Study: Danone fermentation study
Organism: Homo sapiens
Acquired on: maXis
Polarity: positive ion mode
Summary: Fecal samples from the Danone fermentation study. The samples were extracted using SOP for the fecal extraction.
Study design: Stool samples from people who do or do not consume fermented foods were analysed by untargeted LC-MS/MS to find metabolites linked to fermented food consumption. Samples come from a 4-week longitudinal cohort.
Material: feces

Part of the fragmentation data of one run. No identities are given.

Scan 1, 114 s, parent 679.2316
365.1360	100
337.1066	61
366.1374	25
338.1001	9
365.0698	5
366.0850	4
337.0656	3
150.0646	3
362.9858	3
418.8902	3
340.1130	3
504.0967	3
638.0396	3
601.5491	2
610.3284	2
272.8519	2
188.1084	2
578.2032	2

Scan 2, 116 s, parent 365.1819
365.1779	100
329.1670	27
243.1028	25
347.1722	21
224.1019	20
81.0320	18
345.3540	18
227.0790	17
233.0932	16
185.0856	14
346.0600	14
160.9927	13
181.0871	13
190.8479	13
325.4035	13
307.0305	12
105.0320	12
142.0287	12

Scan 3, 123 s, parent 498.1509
185.0796	100
498.1515	90
281.1014	20
209.0811	19
227.0934	11
186.0862	10
347.1295	9
317.1198	9
154.0623	8
453.1398	7
195.0692	6
416.1241	6
403.0933	6
150.0764	5
268.0694	5
155.0314	5
277.0552	5
123.9824	5

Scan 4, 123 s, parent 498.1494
185.0811	100
498.1484	99
209.0800	29
133.0488	26
281.0999	22
317.0841	19
186.0853	19
125.0583	16
268.0677	16
299.1125	15
153.0578	13
194.0563	13
228.0961	11
315.0903	10
404.0897	10
471.1280	9
115.0398	9
187.0303	9

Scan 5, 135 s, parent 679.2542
365.1369	100
337.1051	47
366.1368	23
338.1090	17
339.1071	7
572.1038	4
181.0492	3
537.9540	3
152.1628	3
348.0363	3
545.2524	3
365.9825	3
601.1596	3
461.1449	3
365.0539	3
389.0295	3
424.6699	3
467.1380	3

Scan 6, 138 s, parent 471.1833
181.0443	100
234.0859	85
243.0870	85
235.0889	74
277.0051	74
85.0303	72
192.1536	66
317.1324	66
105.0508	62
289.1675	62
304.1110	62
356.1037	58
445.7604	58
447.1642	57
469.1637	57
209.1077	55
387.1371	55
441.1721	55

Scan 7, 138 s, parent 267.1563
267.1580	100
159.0802	15
248.1230	13
251.1946	13
249.1148	11
248.0232	8
141.0707	8
250.1052	8
163.0416	7
165.0042	7
224.0259	7
233.9892	7
137.0609	7
131.0834	6
166.9848	6
249.0811	6
115.0550	6
193.0196	6

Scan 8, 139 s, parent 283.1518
283.1509	100
281.1388	23
266.1429	8
215.0204	7
265.1435	7
254.1138	6
268.0823	6
84.0858	6
135.0409	6
149.0624	6
187.2321	6
212.0800	6
212.9830	6
252.1241	6
196.0161	5
178.0189	5
161.0598	5
181.0677	5

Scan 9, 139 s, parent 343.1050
163.0768	100
105.0333	41
164.0799	28
181.0518	18
223.7492	7
341.1868	7
299.0912	6
341.1437	6
124.0264	5
289.0757	5
165.0813	4
221.1207	4
293.1109	4
326.1712	4
325.2185	4
326.7883	4
224.0747	4
219.0566	4

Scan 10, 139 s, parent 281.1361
281.1380	100
279.0854	11
259.0741	8
277.0848	6
149.0560	6
257.1680	6
190.2172	5
258.9139	5
224.9976	4
223.1022	4
122.0692	4
181.0806	4
233.0592	4
188.0311	4
217.7731	4
130.0667	4
261.9172	4
108.0441	3

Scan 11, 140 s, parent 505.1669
505.1668	100
359.1049	10
259.0118	10
337.1044	8
371.1756	7
359.1557	7
382.0868	7
436.1263	7
444.0190	7
358.0901	6
215.0155	6
425.1159	6
460.7625	6
216.0961	5
264.0511	5
218.1143	5
269.0413	5
336.0025	5

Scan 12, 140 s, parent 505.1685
505.1715	100
373.1217	12
385.0861	9
208.2409	8
317.1355	8
335.1437	8
220.0314	7
265.0443	7
400.0310	7
503.1827	7
123.0443	7
281.1382	7
418.1340	7
463.1403	7
402.4754	7
218.0193	6
103.0428	6
350.0775	6

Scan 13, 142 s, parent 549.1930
337.1052	100
549.1956	64
338.1071	20
189.0561	14
387.1448	8
111.0442	8
298.1233	7
207.0526	7
520.1794	6
365.1003	6
473.0815	6
324.2087	5
414.4503	5
134.0721	5
211.0228	5
348.8342	5
434.1513	5
455.0748	5

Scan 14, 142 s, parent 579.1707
337.1070	100
267.1581	78
579.1659	67
338.1032	29
366.1365	19
389.9231	11
307.0818	11
236.0710	10
265.0945	10
562.1934	9
271.0907	9
284.0950	9
422.9605	9
265.1397	9
185.0993	8
181.0253	8
457.1564	8
191.0000	7

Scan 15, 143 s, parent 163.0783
163.0773	100
105.0330	62
151.0703	32
142.0681	14
106.9024	12
131.0524	10
105.0712	10
107.0183	9
130.0474	8
151.9955	7
98.9736	7

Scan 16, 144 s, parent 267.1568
267.1587	100
147.0905	16
215.0232	14
231.1446	10
264.0518	10
125.0534	9
81.0681	9
179.0080	9
160.0482	9
177.0695	9
248.0942	8
265.1420	8
231.0908	8
197.0105	7
209.1061	7
233.0621	7
133.1025	7
137.0557	7

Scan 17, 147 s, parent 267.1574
267.1563	100
249.1447	6
247.0823	4
150.0726	4
84.9711	4
238.0954	3
201.9868	3
155.9997	3
151.1162	3
233.0992	3
249.1178	3
163.0558	3
185.1004	3
130.0729	3
128.0631	3
132.0876	3
132.9939	3
134.0322	2

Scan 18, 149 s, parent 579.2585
265.1422	100
337.1031	64
267.1556	34
207.1001	27
266.1422	18
209.1136	12
338.1014	12
366.1342	10
381.0920	9
267.1243	7
401.2268	6
404.9945	6
430.1959	6
231.0230	6
337.0538	6
368.1519	5
221.0687	5
421.1761	5

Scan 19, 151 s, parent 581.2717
267.1558	100
337.1062	91
265.1412	29
268.1610	20
338.1084	15
266.1429	8
263.1306	4
181.0456	4
153.0545	4
373.1125	3
227.0923	3
573.5447	3
394.1634	3
401.6797	3
454.7226	3
579.1633	3
422.0753	3
494.0736	3

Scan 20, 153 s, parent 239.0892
239.0900	100
235.0830	11
163.0802	10
156.0116	9
167.1092	6
210.8989	6
133.0575	6
203.9187	5
198.9518	5
163.0648	5
140.0160	5
158.9539	5
99.0814	5
110.0744	5
176.0771	5
233.0735	5
190.9945	4
196.0767	4

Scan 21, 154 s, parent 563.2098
563.2021	100
337.1053	66
338.1121	16
353.1347	12
370.0139	12
560.1656	12
387.1863	11
366.0962	11
285.0374	10
305.0679	10
299.0823	9
458.1433	9
279.1270	9
156.0006	9
133.1009	8
161.0177	8
442.4838	8
204.0752	8

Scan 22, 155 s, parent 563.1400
563.1422	100
337.1053	30
181.0492	14
175.0418	12
251.1379	12
474.0945	12
482.1664	10
159.0454	10
257.0749	10
146.0524	9
197.0952	9
201.0379	9
445.2844	9
185.0488	9
251.1127	9
526.1323	9
219.1151	9
221.0422	9

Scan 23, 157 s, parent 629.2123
181.0495	100
343.1018	17
400.9599	12
471.2345	12
455.4649	11
366.0067	11
182.0400	10
556.1952	10
369.1912	9
608.2684	9
301.2260	9
139.0433	9
331.1576	9
480.0605	9
215.0335	8
251.0943	8
328.7717	8
181.9888	8

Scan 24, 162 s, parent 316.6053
149.0600	100
150.0627	11
105.0336	11
305.0959	10
249.1121	7
314.0997	6
219.1021	2
151.0381	2
184.0574	2

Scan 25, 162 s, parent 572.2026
569.3130	100
249.1111	89
267.1233	34
570.3176	23
572.1960	19
250.1193	13
506.1838	11
337.1094	11
187.0739	7
506.6788	7
365.1373	5
173.0947	5
268.1279	5
261.0975	5
251.1104	5
251.1304	5
233.1162	5
363.1283	4

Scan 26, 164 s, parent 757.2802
337.1037	100
338.1115	18
249.1116	14
341.1963	13
335.1500	12
462.5316	12
445.2354	11
653.1334	11
90.0559	10
186.1036	10
287.1166	10
391.0839	9
239.1278	9
739.0802	9
301.0677	8
544.1682	8
221.1236	8
352.1818	8

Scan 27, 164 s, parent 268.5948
249.1113	100
250.1164	24
189.0897	11
131.0863	10
231.1046	9
187.0757	8
219.1008	6
169.0656	6
159.0810	5
161.0613	5
162.0694	5
129.0712	5
99.0448	5
158.0672	5
189.0564	5
143.0823	5
190.0666	4
206.0960	4

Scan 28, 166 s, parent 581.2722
267.1565	100
337.1027	22
268.1590	17
338.1054	5
523.2797	4
265.1434	3
269.1646	2
366.0898	2

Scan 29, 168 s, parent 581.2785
267.1572	100
268.1596	18
337.1057	14
337.1655	2

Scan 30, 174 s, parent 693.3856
693.3871	100
206.1168	31
252.1228	11
181.0490	8
549.1628	7
337.1064	7
323.1936	6
277.1919	5
253.1263	4
528.3320	4
471.2535	4
229.0592	4
244.1186	4
197.0191	3
365.0992	3
381.1357	3
503.1962	3
596.1346	3

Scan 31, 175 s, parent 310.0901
189.0686	100
139.1212	76
263.0815	73
300.3676	68
238.0675	66
247.0684	66
308.0979	66
111.0485	64
167.0747	64
136.8177	59
232.0721	59
150.0935	58
143.1092	56
85.0302	53
148.8623	51
149.0706	49
141.1733	47
165.0625	47

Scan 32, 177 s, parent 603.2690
415.1640	100
263.0788	36
245.0711	34
416.1689	17
227.0580	14
417.1683	6
433.1784	5
209.0492	5
246.0736	4
264.0862	3
191.0391	3
365.1435	3
281.0893	2

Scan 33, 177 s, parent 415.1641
415.1627	100
263.0810	77
245.0715	71
227.0603	28
249.0822	8
261.0485	7
173.0481	7
413.1899	7
227.0927	7
228.0616	6
246.0568	6
281.0934	6
189.0509	6
127.9934	6
269.1532	6
282.1284	6
265.0933	5
355.1471	5

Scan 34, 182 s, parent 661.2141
181.0486	100
337.1014	18
319.1107	17
301.1100	16
182.0477	15
343.1087	13
357.1169	12
151.0394	9
199.0508	9
177.0532	8
145.0537	8
149.0606	7
234.9878	7
421.1882	7
213.0938	7
249.0905	7
340.1509	7
386.1355	7

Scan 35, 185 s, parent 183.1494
156.1391	100
183.1508	87
159.9676	13
161.0976	8
117.9857	7
113.9664	6
85.0663	6
157.1426	6
131.9695	5
177.9761	5
97.9663	5
176.9808	5
165.0897	4
95.0866	4
162.0656	4
146.0952	3
90.9491	3
121.9733	3

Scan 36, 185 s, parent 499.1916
499.1916	100
267.0920	10
396.1944	8
305.0351	7
497.1967	7
400.1396	6
497.6870	6
232.1061	6
446.8901	6
497.2275	6
265.0829	5
307.0898	5
432.0242	5
436.4986	5
149.0579	5
267.1195	5
306.9908	5
455.0526	5

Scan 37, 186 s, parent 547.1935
337.1048	100
338.1066	20
233.0779	12
181.0506	7
440.1231	3
339.1136	3

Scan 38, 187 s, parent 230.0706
230.0708	100
105.0336	52
215.0233	35
197.0125	22
149.0594	15
179.0023	12
160.9914	7
150.0624	6
207.0549	5
163.0277	5
225.0644	5
106.0358	4
181.0382	4
180.0029	3
216.0245	3
145.0186	2
77.0399	2
198.0162	2

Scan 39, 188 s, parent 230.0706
230.0709	100
105.0336	61
215.0232	36
197.0132	19
149.0588	17
179.0025	15
225.0649	10
150.0641	10
207.0543	6
181.0363	5
160.9926	5
106.0366	4
163.0310	4
216.0258	4
208.0540	2
77.0379	2
198.0140	2
137.0137	1

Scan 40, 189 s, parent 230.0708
230.0697	100
105.0337	48
197.0126	28
215.0238	23
150.0594	15
106.0390	13
149.0592	12
225.0679	8
179.0050	7
77.0393	7
160.9917	7
181.0410	6
207.0540	6
163.0306	6
171.1141	5
216.0241	5
97.1029	4
217.0207	4

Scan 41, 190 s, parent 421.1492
421.1530	100
247.0868	56
211.0978	31
229.0753	23
121.0165	12
212.0982	12
285.0721	12
215.0248	11
322.0976	10
213.1052	10
332.1577	9
357.0409	9
215.1386	9
289.0954	9
126.0813	8
181.0467	8
261.0998	8
149.0801	8

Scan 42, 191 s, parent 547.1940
337.1047	100
338.1080	16
233.0810	14

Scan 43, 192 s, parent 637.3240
344.1725	100
343.1654	72
637.3302	67
345.1813	18
470.2603	18
198.1180	15
469.2519	15
285.1514	12
284.1496	12
512.2253	11
324.1927	10
133.0833	9
490.2025	9
327.1613	9
207.0962	8
635.3193	8
372.0298	8
483.6620	7

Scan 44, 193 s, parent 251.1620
251.1617	100
247.0856	5
180.0583	3
105.0464	2
129.0703	2
229.0084	2
182.0728	2
151.1056	2
149.0567	2
147.0838	2
232.0487	2
85.0661	2
221.0612	2
115.8660	1
117.0944	1
232.9908	1
195.0173	1
196.0919	1

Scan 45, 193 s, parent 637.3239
637.3232	100
344.1710	88
343.1673	48
345.1725	20
323.1514	19
469.2565	18
365.1364	15
325.0796	13
269.1275	13
321.1738	13
285.1634	12
233.0716	11
271.1473	11
337.1006	9
529.6926	9
324.1908	9
211.1275	9
112.9699	8

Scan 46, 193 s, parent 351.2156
351.2132	100
143.0571	10
151.0740	9
232.0221	9
149.0563	8
195.1018	8
208.0733	8
251.0951	8
267.1604	8
293.1661	8
214.0682	8
145.0776	8
299.9973	7
184.0065	7
235.0846	7
222.0494	6
259.0531	6
257.1243	6

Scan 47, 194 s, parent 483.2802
89.0603	100
133.0840	78
188.1046	45
177.1140	42
166.0887	38
210.1165	22
481.2416	21
155.0995	20
232.1320	19
472.3014	18
144.0755	15
251.1603	14
221.1389	14
178.1154	13
90.0639	13
134.0917	13
185.0759	12
239.1518	12

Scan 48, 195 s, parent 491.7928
133.0863	100
210.1163	97
89.0614	74
177.1117	70
234.0806	61
221.1413	60
489.3062	60
483.7787	59
349.0411	56
195.0208	53
155.0959	51
217.0561	51
428.0350	51
295.0952	50
260.0544	47
243.0771	46
472.5336	46
174.0732	44

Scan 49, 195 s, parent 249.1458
249.1441	100
215.0188	16
189.0713	12
229.0810	9
210.0429	9
207.1151	9
197.0171	8
237.1263	8
123.0459	7
113.0549	7
149.0938	6
103.9412	6
216.0113	5
232.1351	5
125.0936	5
235.1022	5
197.1182	5
233.1221	4

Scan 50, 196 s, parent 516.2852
516.2839	100
133.0869	15
177.1101	9
513.2803	8
254.1591	6
89.0584	6
254.1409	6
210.1234	5
277.0983	5
513.8293	5
143.1035	4
307.1481	4
403.1575	4
359.6911	4
166.0919	4
204.1031	4
328.1211	4
331.0886	4

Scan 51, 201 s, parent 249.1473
249.1448	100
215.0251	14
146.0693	11
188.0894	11
190.9519	10
213.0433	10
179.0023	9
102.9715	8
176.9667	8
144.0057	8
191.1030	8
119.0843	7
83.0224	7
210.1018	7
190.0569	6
214.9953	6
185.1254	6
191.1481	6

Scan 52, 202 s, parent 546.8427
337.1043	100
338.1069	20
233.0799	15
133.0851	11
177.1122	10
89.0609	8
243.1479	6
188.1052	5
144.0804	5
221.1348	5
544.3107	5
102.0609	4
194.1308	4
545.2897	4
234.0845	4
239.0562	4
233.0514	4
339.3130	3

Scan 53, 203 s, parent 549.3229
337.1047	100
338.1082	15
233.0774	11
365.1359	6
166.0953	6
133.0862	5
337.0504	4
89.0606	4
547.3417	4
210.1223	4
488.8906	3
149.0551	3
181.0499	3
369.0064	3
441.1310	3
467.0277	3
287.0472	3
325.1087	3

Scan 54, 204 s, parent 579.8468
133.0870	100
267.1534	94
337.1010	86
89.0585	85
571.3377	74
338.1062	50
571.8500	48
577.3714	46
166.0918	46
365.1419	45
367.1429	42
177.1134	40
107.0497	39
568.8582	39
271.0725	36
419.0712	36
366.1441	33
129.1006	31

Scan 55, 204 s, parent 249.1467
249.1477	100
216.1013	8
105.0332	8
111.0391	8
243.0876	7
205.1281	7
229.1029	7
81.0627	6
196.1337	6
164.9978	6
174.0641	6
219.0564	6
98.0684	5
197.0134	5
213.1327	5
91.0542	5

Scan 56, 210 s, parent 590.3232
345.1810	100
470.2656	83
166.0865	22
344.1742	19
285.1620	14
343.1657	11
590.3229	9
180.1005	8
272.1516	7
213.1402	6
211.1211	5
225.1398	5
212.1305	5
469.2581	4
178.0851	4
470.1798	3
271.1451	3
198.1168	3

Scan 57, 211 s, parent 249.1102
249.1116	100
214.0484	8
152.0044	7
174.0219	7
178.9975	7
84.9579	6
99.0787	6
105.0341	6
180.0039	6
191.1041	6
149.0932	5
135.0786	5
197.0526	5
238.1376	5
215.0206	5
219.0301	5
112.0467	4
143.1076	4

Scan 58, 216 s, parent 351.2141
351.2132	100
349.1972	14
333.1974	5
195.1024	4
349.1632	4
125.0956	3
153.0523	2
147.0740	2
263.1229	2
157.0586	2
199.0723	2
267.0961	2
311.0646	2
313.1435	2
150.0939	2
223.1381	2
151.1019	2
160.1237	2

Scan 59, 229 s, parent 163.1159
105.0336	100
149.0651	29
163.1133	17
105.0119	12
109.0190	11
115.0564	10
109.0982	7
91.0560	6

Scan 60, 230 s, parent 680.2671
365.1371	100
337.1075	63
366.1411	22
338.1113	14
367.1378	7
363.1524	5
677.3525	4
234.7866	4
397.6702	4
530.1469	4
147.0418	4
230.0409	3
480.7442	3
649.7402	3
134.1033	3
673.9294	3
285.0702	3
269.1550	3
